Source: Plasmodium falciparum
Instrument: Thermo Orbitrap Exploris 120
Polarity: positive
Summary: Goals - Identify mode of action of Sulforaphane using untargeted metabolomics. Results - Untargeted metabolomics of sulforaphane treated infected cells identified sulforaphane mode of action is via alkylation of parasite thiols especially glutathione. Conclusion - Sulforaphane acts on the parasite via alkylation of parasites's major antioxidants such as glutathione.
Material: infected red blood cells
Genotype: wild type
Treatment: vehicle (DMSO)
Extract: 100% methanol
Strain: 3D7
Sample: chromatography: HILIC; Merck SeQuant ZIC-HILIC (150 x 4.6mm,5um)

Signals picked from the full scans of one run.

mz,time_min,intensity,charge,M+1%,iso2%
231.134,9.73,3.4e5,-,-,-
684.682,9.73,3.1e5,-,-,-
80.037,9.73,2.9e5,-,-,-
81.045,9.74,1.4e6,-,-,-
116.068,9.74,8.4e5,-,-,-
267.120,9.74,5.3e5,-,-,-
117.068,9.74,4.9e5,-,-,-
116.078,9.74,3.2e5,-,-,-
116.063,9.74,2.7e5,-,-,-
679.561,9.74,2.3e5,-,-,-
342.239,9.76,6.8e5,-,-,-
116.077,9.76,3.2e5,-,-,-
245.113,9.76,2.2e5,-,-,-
195.123,9.77,2.7e5,-,-,-
717.467,9.77,2.5e5,-,-,-
223.634,9.79,7.2e5,-,-,-
513.126,9.79,6.9e5,-,-,-
133.133,9.79,6.4e5,-,-,-
498.281,9.79,3.7e5,-,-,-
474.104,9.79,3.2e5,-,-,-
329.154,9.79,3.1e5,-,-,-
227.183,9.79,3.1e5,-,-,-
454.367,9.79,2.2e5,-,-,-
245.186,9.80,8.0e5,-,-,-
370.164,9.80,2.9e5,-,-,-
322.107,9.80,2.9e5,-,-,-
679.481,9.80,2.8e5,-,-,-
173.092,9.82,1.1e6,-,-,-
684.581,9.82,4.3e5,-,-,-
247.058,9.82,4.2e5,-,-,-
384.180,9.82,2.6e5,-,-,-
496.204,9.82,2.6e5,-,-,-
116.068,9.84,1.1e6,-,-,-
453.323,9.84,8.0e5,-,-,-
684.383,9.84,2.9e5,-,-,-
463.352,9.84,2.5e5,-,-,-
328.162,9.85,7.0e5,-,-,-
116.074,9.85,6.1e5,-,-,-
760.537,9.85,4.5e5,-,-,-
227.168,9.85,3.6e5,-,-,-
318.130,9.85,2.9e5,-,-,-
115.123,9.87,9.2e5,-,-,-
194.118,9.87,9.0e5,-,-,-
446.261,9.87,7.7e5,1,25,-
453.370,9.87,4.2e5,-,-,-
257.067,9.87,4.2e5,-,-,-
488.297,9.87,3.3e5,-,-,-
243.170,9.87,3.1e5,-,-,-
729.245,9.87,2.3e5,-,-,-
256.082,9.88,8.6e5,-,-,-
679.550,9.88,4.5e5,-,-,-
828.270,9.88,3.0e5,-,-,-
340.238,9.90,2.8e5,-,-,-
248.113,9.91,2.2e5,-,-,-
340.273,9.93,7.0e5,-,-,-
466.188,9.93,3.5e5,-,-,-
842.345,9.93,2.7e5,-,-,-
88.076,9.94,1.1e6,-,-,-
340.246,9.94,7.6e5,2,44,-
340.249,9.94,4.9e5,2,70,-
252.144,9.94,2.9e5,-,-,-
526.874,9.94,2.7e5,-,-,-
679.481,9.94,2.4e5,-,-,-
349.118,9.96,7.3e5,-,-,-
566.428,9.96,3.4e5,-,-,-
340.242,9.96,3.2e5,-,-,-
125.071,9.96,2.2e5,-,-,-
200.176,9.97,1.2e6,-,-,-
395.215,9.97,7.0e5,-,-,-
418.291,9.97,6.4e5,-,-,-
598.211,9.97,5.8e5,1,28,-
703.500,9.97,5.0e5,-,-,-
538.218,10.00,1.0e6,1,23,-
259.092,10.00,4.3e5,-,-,-
361.208,10.00,2.9e5,-,-,-
289.049,10.00,2.3e5,-,-,-
314.220,10.00,2.2e5,-,-,-
203.103,10.02,1.1e6,1,12,-
453.364,10.02,8.1e5,-,-,-
366.133,10.02,5.5e5,-,-,-
378.151,10.02,3.9e5,-,-,-
760.423,10.02,3.1e5,-,-,-
333.169,10.02,3.0e5,-,-,-
193.134,10.02,2.4e5,-,-,-
489.267,10.03,1.1e6,1,28,-
234.108,10.03,4.6e5,-,-,-
414.191,10.03,2.7e5,-,-,-
202.217,10.03,2.6e5,-,-,-
328.127,10.03,2.3e5,-,-,-
144.102,10.05,8.1e5,-,-,-
344.291,10.05,2.6e5,-,-,-
731.606,10.05,2.2e5,-,-,-
303.166,10.07,4.2e5,-,-,-
340.750,10.07,2.8e5,-,-,-
165.055,10.08,1.4e6,-,-,-
797.251,10.08,9.4e5,1,52,-
106.086,10.08,6.5e5,-,-,-
235.634,10.08,3.0e5,-,-,-
414.162,10.08,2.9e5,-,-,-
235.080,10.08,2.8e5,-,-,-
327.008,10.08,2.4e5,-,-,-
702.497,10.10,1.9e6,-,-,-
260.149,10.10,6.0e5,-,-,-
633.180,10.10,4.1e5,-,-,-
123.044,10.10,2.2e5,-,-,-
213.178,10.11,3.6e5,-,-,-
229.182,10.11,2.9e5,-,-,-
175.108,10.13,1.9e6,-,-,-
227.168,10.13,3.5e5,-,-,-
571.312,10.13,3.4e5,-,-,-
340.748,10.13,2.9e5,-,-,-
514.299,10.13,2.9e5,-,-,-
86.071,10.13,2.5e5,-,-,-
149.023,10.13,2.4e5,-,-,-
278.117,10.13,2.2e5,-,-,-
406.132,10.14,1.2e6,1,20,-
136.076,10.14,7.7e5,-,-,-
228.196,10.14,2.4e5,-,-,-
457.269,10.16,1.4e6,-,-,-
617.220,10.16,4.8e5,-,-,-
618.184,10.16,4.4e5,-,-,-
393.169,10.16,4.1e5,-,-,-
781.223,10.16,3.7e5,1,52,-
274.187,10.16,3.6e5,-,-,-
565.224,10.16,3.6e5,-,-,-
422.106,10.16,3.3e5,-,-,-
484.386,10.16,2.8e5,-,-,-
270.120,10.17,9.1e5,-,-,-
760.645,10.17,4.4e5,-,-,-
518.246,10.17,2.2e5,-,-,-
384.150,10.19,8.1e5,-,-,-
470.261,10.19,3.0e5,-,-,-
679.481,10.19,2.2e5,-,-,-
340.278,10.20,3.4e5,-,-,-
458.273,10.20,3.0e5,-,-,-
176.111,10.20,2.4e5,-,-,-
370.052,10.22,3.1e5,-,-,-
672.360,10.22,3.1e5,-,-,-
246.134,10.22,2.7e5,-,-,-
274.092,10.23,5.4e5,-,-,-
632.289,10.23,4.8e5,-,-,-
340.274,10.25,5.9e5,2,40,-
679.550,10.25,4.5e5,-,-,-
161.092,10.25,2.8e5,-,-,-
570.459,10.25,2.6e5,-,-,-
129.102,10.26,6.1e5,-,-,-
377.141,10.26,5.7e5,-,-,-
285.743,10.26,3.5e5,-,-,-
686.347,10.26,2.9e5,-,-,-
213.087,10.26,2.3e5,-,-,-
341.764,10.28,1.5e6,-,-,-
212.088,10.28,9.6e5,-,-,-
73.903,10.28,5.7e5,-,-,-
811.669,10.28,4.5e5,-,-,-
199.181,10.28,3.8e5,-,-,-
212.107,10.28,3.7e5,-,-,-
361.118,10.28,3.2e5,-,-,-
340.282,10.28,2.3e5,-,-,-
760.313,10.28,2.3e5,-,-,-
453.376,10.28,2.3e5,-,-,-
788.671,10.29,6.6e5,-,-,-
774.601,10.29,6.6e5,-,-,-
732.554,10.29,3.6e5,-,-,-
231.111,10.29,3.5e5,-,-,-
227.169,10.29,3.3e5,-,-,-
229.182,10.29,3.0e5,-,-,-
257.149,10.29,2.9e5,-,-,-
350.075,10.29,2.9e5,-,-,-
684.382,10.29,2.8e5,-,-,-
566.428,10.29,2.4e5,-,-,-
703.575,10.31,1.2e6,1,37,-
453.327,10.31,8.5e5,-,-,-
1011.180,10.31,7.9e5,1,38,-
637.136,10.31,6.9e5,1,26,-
426.048,10.31,4.7e5,-,-,-
348.257,10.31,3.7e5,-,-,-
810.600,10.31,3.6e5,-,-,-
313.114,10.31,3.5e5,-,-,-
733.558,10.31,3.1e5,-,-,-
841.716,10.31,2.6e5,1,59,-
320.091,10.31,2.2e5,-,-,-
143.045,10.32,4.4e5,-,-,-
351.159,10.32,2.4e5,-,-,-
356.254,10.32,2.2e5,-,-,-
231.097,10.34,6.9e5,-,-,-
759.573,10.34,6.2e5,-,-,-
247.129,10.34,5.3e5,-,-,-
340.273,10.34,5.2e5,-,-,-
242.629,10.34,4.3e5,-,-,-
544.236,10.34,3.3e5,-,-,-
748.585,10.34,2.6e5,-,-,-
333.565,10.35,1.2e6,2,23,-
345.078,10.35,1.0e6,-,-,-
995.671,10.35,9.3e5,-,-,-
215.094,10.35,6.0e5,-,-,-
784.585,10.35,5.9e5,-,-,-
543.072,10.35,5.7e5,1,33,-
518.293,10.35,3.3e5,-,-,-
635.157,10.35,2.4e5,-,-,-
428.037,10.37,1.3e6,1,14,-
